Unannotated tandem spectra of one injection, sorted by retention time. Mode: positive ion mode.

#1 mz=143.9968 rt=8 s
intense (over 50%): 84.9598
moderate (15 to 50%): 122.0192 / 120.0234 / 102.9701
faint (up to 15%): 97.0078 / 121.9662 / 83.9299 / 102.9481 / 120.9808 / 78.9970

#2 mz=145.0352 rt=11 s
intense (over 50%): 122.0192
moderate (15 to 50%): 84.9599 / 121.9660
faint (up to 15%): 97.0075 / 104.0085 / 62.9295 / 126.9555 / 102.9702

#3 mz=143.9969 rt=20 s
intense (over 50%): 84.9598 / 122.0192
moderate (15 to 50%): 120.0237 / 102.9702
faint (up to 15%): 97.0077 / 121.9661 / 120.9809 / 83.9299 / 102.9484 / 102.0131

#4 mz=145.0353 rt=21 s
intense (over 50%): 122.0193
moderate (15 to 50%): 84.9598
faint (up to 15%): 121.9663 / 97.0077

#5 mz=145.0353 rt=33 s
intense (over 50%): 122.0193
moderate (15 to 50%): 84.9598
faint (up to 15%): 121.9661 / 97.0076 / 62.9295

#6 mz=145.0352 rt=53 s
intense (over 50%): 122.0191
moderate (15 to 50%): 84.9597
faint (up to 15%): 121.9660 / 97.0075 / 102.9700

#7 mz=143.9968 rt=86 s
intense (over 50%): 84.9598 / 122.0193
moderate (15 to 50%): 120.0236 / 102.9702
faint (up to 15%): 97.0078 / 121.9662 / 120.9807 / 102.0130 / 78.9972

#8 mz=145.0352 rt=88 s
intense (over 50%): 122.0192
faint (up to 15%): 84.9598 / 121.9661 / 97.0076 / 104.0089

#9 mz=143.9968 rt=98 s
intense (over 50%): 84.9598 / 122.0192
moderate (15 to 50%): 120.0235 / 102.9703
faint (up to 15%): 97.0075 / 121.9660 / 120.9808 / 78.9972 / 102.0131

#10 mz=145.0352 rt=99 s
intense (over 50%): 122.0192
moderate (15 to 50%): 84.9597
faint (up to 15%): 121.9661 / 97.0076 / 62.9293 / 104.0085

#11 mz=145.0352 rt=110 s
intense (over 50%): 122.0192
moderate (15 to 50%): 84.9598
faint (up to 15%): 121.9662 / 97.0074 / 104.0086

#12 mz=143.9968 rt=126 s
intense (over 50%): 84.9597 / 122.0191 / 120.0235
moderate (15 to 50%): 102.9702
faint (up to 15%): 97.0075 / 121.9660 / 120.9811 / 78.9976 / 102.0133

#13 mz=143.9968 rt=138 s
intense (over 50%): 84.9598 / 122.0192 / 120.0236
moderate (15 to 50%): 97.0076 / 102.9702 / 121.9662
faint (up to 15%): 102.0131 / 78.9972 / 120.9809 / 103.9556

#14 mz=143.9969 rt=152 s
intense (over 50%): 122.0193 / 84.9598 / 120.0237
moderate (15 to 50%): 97.0076 / 121.9660 / 102.9704
faint (up to 15%): 78.9972 / 102.0130 / 120.9809 / 103.9559

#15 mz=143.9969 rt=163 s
intense (over 50%): 122.0193 / 84.9598 / 120.0236
moderate (15 to 50%): 121.9662 / 97.0077
faint (up to 15%): 102.9704 / 78.9972 / 60.9869 / 102.0130 / 120.9809

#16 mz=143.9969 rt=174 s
intense (over 50%): 122.0193 / 84.9598 / 120.0236
moderate (15 to 50%): 121.9663 / 97.0077
faint (up to 15%): 102.9702 / 78.9973 / 102.0131 / 62.9294 / 79.0181

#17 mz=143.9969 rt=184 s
intense (over 50%): 122.0192 / 120.0236 / 84.9598
moderate (15 to 50%): 121.9662 / 97.0077
faint (up to 15%): 102.9703 / 78.9973 / 102.0134 / 103.9558 / 62.9296

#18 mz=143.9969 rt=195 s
intense (over 50%): 122.0192 / 120.0236 / 84.9598
moderate (15 to 50%): 121.9661 / 97.0077
faint (up to 15%): 102.9704 / 102.0129 / 78.9969 / 79.0181 / 62.9295

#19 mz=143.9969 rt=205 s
intense (over 50%): 122.0192 / 120.0236 / 84.9598
moderate (15 to 50%): 121.9662 / 97.0077
faint (up to 15%): 102.9701 / 102.0132 / 62.9295 / 78.9971 / 60.9581

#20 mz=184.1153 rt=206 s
intense (over 50%): 84.9597
moderate (15 to 50%): 60.9581 / 143.9969 / 95.0161
faint (up to 15%): 102.9705 / 162.0078 / 161.0990 / 54.8955

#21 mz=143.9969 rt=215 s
intense (over 50%): 122.0192 / 84.9598 / 120.0236
moderate (15 to 50%): 121.9661 / 97.0076
faint (up to 15%): 102.9702 / 62.9295 / 78.9973 / 102.0131 / 79.0181

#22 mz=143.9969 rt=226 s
intense (over 50%): 122.0192 / 120.0236
moderate (15 to 50%): 84.9598 / 121.9662 / 97.0077 / 79.0180
faint (up to 15%): 88.0233 / 102.9703 / 62.9294 / 78.9972

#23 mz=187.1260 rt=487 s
intense (over 50%): 187.1230 / 122.9644 / 88.0218
faint (up to 15%): 123.9645 / 145.9805 / 83.0857 / 64.0047

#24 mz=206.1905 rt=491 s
intense (over 50%): 206.1905 / 115.9641
moderate (15 to 50%): 133.9747 / 113.9637
faint (up to 15%): 184.0016 / 80.9479 / 114.9665 / 131.9740 / 132.9754 / 116.9720

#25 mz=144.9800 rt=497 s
intense (over 50%): 121.9662
moderate (15 to 50%): 62.9295
faint (up to 15%): 103.9556 / 144.9822

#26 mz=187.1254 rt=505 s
intense (over 50%): 187.1226
moderate (15 to 50%): 122.9643 / 88.0216
faint (up to 15%): 145.9807 / 123.9641 / 125.0695 / 58.9996

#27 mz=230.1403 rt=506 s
intense (over 50%): 230.1406
moderate (15 to 50%): 148.0868
faint (up to 15%): 168.1510 / 113.9035 / 63.8850

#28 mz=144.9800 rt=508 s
intense (over 50%): 121.9662
moderate (15 to 50%): 62.9295
faint (up to 15%): 103.9556 / 144.9821

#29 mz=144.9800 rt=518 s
intense (over 50%): 121.9660
moderate (15 to 50%): 62.9294
faint (up to 15%): 103.9555 / 144.9820

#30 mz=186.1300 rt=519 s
intense (over 50%): 186.1276
moderate (15 to 50%): 122.9645 / 88.0216 / 121.9663
faint (up to 15%): 145.9804 / 144.9820 / 111.8662

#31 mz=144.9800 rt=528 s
intense (over 50%): 121.9661
moderate (15 to 50%): 62.9294
faint (up to 15%): 103.9555 / 144.9821

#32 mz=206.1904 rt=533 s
intense (over 50%): 206.1903 / 115.9640
moderate (15 to 50%): 133.9746 / 113.9636
faint (up to 15%): 184.0019 / 165.9914 / 114.9652 / 131.9740 / 116.9718 / 80.9480

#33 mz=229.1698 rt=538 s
intense (over 50%): 229.1695
faint (up to 15%): 101.1226

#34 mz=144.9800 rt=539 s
intense (over 50%): 121.9661
moderate (15 to 50%): 62.9294
faint (up to 15%): 103.9555 / 144.9820

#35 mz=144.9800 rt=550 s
intense (over 50%): 121.9662
moderate (15 to 50%): 62.9295
faint (up to 15%): 103.9556 / 144.9823

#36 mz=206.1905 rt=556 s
intense (over 50%): 206.1905 / 115.9641
moderate (15 to 50%): 133.9747
faint (up to 15%): 184.0016 / 113.9637 / 165.9910 / 116.0525 / 156.9905 / 134.0967 / 162.1281

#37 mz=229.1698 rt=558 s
intense (over 50%): 229.1695
moderate (15 to 50%): 228.1752
faint (up to 15%): 229.1459 / 228.2324

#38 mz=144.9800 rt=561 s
intense (over 50%): 121.9661
moderate (15 to 50%): 62.9295
faint (up to 15%): 103.9556 / 144.9822

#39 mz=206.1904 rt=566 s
intense (over 50%): 206.1904
moderate (15 to 50%): 115.9641
faint (up to 15%): 133.9745 / 184.0012 / 116.9719 / 113.9636 / 165.9913 / 163.1349 / 156.9904

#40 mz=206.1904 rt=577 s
intense (over 50%): 115.9641 / 206.1905
moderate (15 to 50%): 133.9747
faint (up to 15%): 184.0014 / 165.9911 / 116.9717 / 156.9910

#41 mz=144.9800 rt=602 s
intense (over 50%): 121.9661
moderate (15 to 50%): 62.9294
faint (up to 15%): 103.9555 / 144.9820

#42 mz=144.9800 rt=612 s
intense (over 50%): 121.9661
moderate (15 to 50%): 62.9294
faint (up to 15%): 103.9555 / 144.9822

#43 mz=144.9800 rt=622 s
intense (over 50%): 121.9661
moderate (15 to 50%): 62.9294
faint (up to 15%): 103.9556 / 144.9822

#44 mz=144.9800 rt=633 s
intense (over 50%): 121.9661
moderate (15 to 50%): 62.9294
faint (up to 15%): 103.9554 / 144.9819

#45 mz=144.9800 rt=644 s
intense (over 50%): 121.9661
moderate (15 to 50%): 62.9294
faint (up to 15%): 103.9555 / 144.9820

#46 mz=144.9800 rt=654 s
intense (over 50%): 121.9661
moderate (15 to 50%): 62.9295
faint (up to 15%): 103.9555 / 144.9821

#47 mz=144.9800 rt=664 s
intense (over 50%): 121.9661
moderate (15 to 50%): 62.9295
faint (up to 15%): 103.9556 / 144.9821

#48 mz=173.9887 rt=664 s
intense (over 50%): 132.0806 / 129.1049 / 87.9772

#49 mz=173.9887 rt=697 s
intense (over 50%): 132.0815 / 110.9101 / 125.9576 / 80.0276

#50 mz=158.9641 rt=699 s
intense (over 50%): 90.9766

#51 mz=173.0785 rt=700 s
intense (over 50%): 173.0785
faint (up to 15%): 136.0413

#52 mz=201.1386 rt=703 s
intense (over 50%): 201.1385
faint (up to 15%): 184.4878

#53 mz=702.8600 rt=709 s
intense (over 50%): 226.9515 / 158.9641 / 90.9766
faint (up to 15%): 362.9271 / 294.9377 / 430.9092

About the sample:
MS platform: Q Exactive
Run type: blank
Method: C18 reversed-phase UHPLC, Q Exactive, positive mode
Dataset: SEED - Rat Cecum
Keywords: SEED, CMI, rat, cecum
